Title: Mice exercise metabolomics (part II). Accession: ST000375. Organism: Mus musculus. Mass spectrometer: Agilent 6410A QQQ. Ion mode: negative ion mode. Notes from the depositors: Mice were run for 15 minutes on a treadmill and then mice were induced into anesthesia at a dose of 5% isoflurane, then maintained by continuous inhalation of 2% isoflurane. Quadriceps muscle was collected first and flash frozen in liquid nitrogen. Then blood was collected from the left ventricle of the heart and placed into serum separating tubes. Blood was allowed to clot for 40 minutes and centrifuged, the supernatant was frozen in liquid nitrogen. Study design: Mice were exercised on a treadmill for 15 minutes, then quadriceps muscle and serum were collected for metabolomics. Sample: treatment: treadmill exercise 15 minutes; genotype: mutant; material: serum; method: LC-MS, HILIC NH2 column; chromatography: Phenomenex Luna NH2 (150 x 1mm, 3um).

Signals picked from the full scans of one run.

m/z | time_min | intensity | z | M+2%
134.896 | 0.14 | 1.9e3 | - | -
274.053 | 0.14 | 1.6e3 | - | -
214.915 | 0.24 | 9.3e2 | - | -
233.924 | 0.25 | 9.9e2 | - | -
209.071 | 0.27 | 9.2e2 | - | -
280.984 | 0.29 | 8.3e2 | - | -
209.935 | 0.32 | 1.2e3 | - | -
329.092 | 0.32 | 8.9e2 | - | -
209.068 | 0.39 | 9.9e2 | - | -
280.987 | 0.39 | 8.0e2 | - | -
336.900 | 0.42 | 1.1e3 | - | -
143.111 | 0.44 | 1.5e3 | - | -
271.159 | 0.44 | 8.3e2 | - | -
177.042 | 0.47 | 1.3e3 | - | -
314.904 | 0.47 | 7.8e2 | - | -
177.040 | 0.50 | 1.1e3 | - | -
276.052 | 0.50 | 8.4e2 | - | -
227.203 | 0.52 | 1.5e3 | - | -
330.918 | 0.52 | 1.4e3 | - | -
160.841 | 0.52 | 8.7e2 | - | -
171.138 | 0.55 | 1.5e3 | - | -
288.066 | 0.55 | 7.7e2 | - | -
162.839 | 0.57 | 8.6e2 | - | -
177.043 | 0.60 | 9.1e2 | - | -
208.074 | 0.64 | 2.0e3 | - | -
316.065 | 0.64 | 8.1e2 | - | -
262.061 | 0.75 | 8.2e2 | - | -
199.806 | 0.80 | 1.3e3 | - | -
241.217 | 0.80 | 8.6e2 | - | -
345.091 | 0.82 | 1.3e3 | - | -
233.001 | 0.84 | 9.4e2 | - | -
330.082 | 0.84 | 9.1e2 | - | -
162.841 | 0.85 | 8.0e2 | - | -
124.009 | 0.87 | 9.2e2 | - | -
314.905 | 0.87 | 8.3e2 | - | -
341.035 | 0.89 | 8.8e2 | - | -
134.896 | 0.92 | 2.2e3 | - | -
211.064 | 0.92 | 8.4e2 | - | -
227.204 | 0.94 | 1.2e3 | - | -
339.037 | 0.94 | 1.1e3 | - | -
130.996 | 0.94 | 8.7e2 | - | -
287.913 | 0.94 | 8.0e2 | - | -
330.974 | 0.94 | 7.9e2 | - | -
194.989 | 0.95 | 7.7e2 | - | -
130.994 | 0.97 | 1.0e3 | - | -
177.042 | 0.99 | 1.0e3 | - | -
271.090 | 1.00 | 8.7e2 | - | -
233.926 | 1.02 | 1.1e3 | - | -
136.936 | 1.02 | 8.0e2 | - | -
209.936 | 1.04 | 1.3e3 | - | -
136.893 | 1.04 | 9.1e2 | - | -
230.989 | 1.04 | 8.7e2 | - | -
330.921 | 1.05 | 1.2e3 | - | -
141.018 | 1.05 | 1.2e3 | - | -
794.950 | 1.05 | 8.2e2 | - | -
288.911 | 1.07 | 2.2e3 | - | -
329.094 | 1.09 | 1.0e3 | - | -
234.926 | 1.10 | 8.5e2 | - | -
135.973 | 1.10 | 8.1e2 | - | -
233.001 | 1.10 | 7.9e2 | - | -
248.045 | 1.12 | 2.1e3 | - | -
284.268 | 1.12 | 8.8e2 | - | -
332.918 | 1.15 | 9.3e2 | - | -
180.991 | 1.15 | 8.8e2 | - | -
325.021 | 1.17 | 1.6e3 | - | -
339.035 | 1.17 | 1.4e3 | - | -
209.071 | 1.19 | 1.2e3 | - | -
326.029 | 1.19 | 9.5e2 | - | -
136.938 | 1.25 | 8.6e2 | - | -
227.203 | 1.29 | 1.2e3 | - | -
336.897 | 1.32 | 8.1e2 | - | -
234.926 | 1.37 | 9.3e2 | - | -
330.083 | 1.39 | 8.9e2 | - | -
316.065 | 1.40 | 8.1e2 | - | -
241.218 | 1.42 | 8.5e2 | - | -
195.034 | 1.42 | 8.5e2 | - | -
274.054 | 1.45 | 1.8e3 | - | -
209.068 | 1.47 | 1.1e3 | - | -
199.807 | 1.47 | 1.0e3 | - | -
211.067 | 1.47 | 7.8e2 | - | -
177.043 | 1.49 | 1.0e3 | - | -
284.272 | 1.50 | 8.4e2 | - | -
280.986 | 1.52 | 7.8e2 | - | -
702.508 | 1.54 | 2.8e3 | - | -
704.512 | 1.54 | 2.6e3 | - | -
657.519 | 1.54 | 2.1e3 | - | -
747.486 | 1.54 | 1.2e3 | - | -
230.987 | 1.54 | 1.1e3 | - | -
749.501 | 1.54 | 1.0e3 | - | -
684.592 | 1.55 | 2.6e3 | - | -
614.523 | 1.55 | 1.4e3 | - | -
180.992 | 1.55 | 1.1e3 | - | -
121.032 | 1.55 | 1.1e3 | - | -
274.052 | 1.55 | 9.3e2 | - | -
588.493 | 1.55 | 8.8e2 | - | -
661.489 | 1.55 | 8.5e2 | 1 | -
209.072 | 1.55 | 8.0e2 | - | -
279.234 | 1.57 | 2.6e3 | 1 | -
687.513 | 1.57 | 9.5e2 | - | -
253.219 | 1.57 | 9.2e2 | - | -
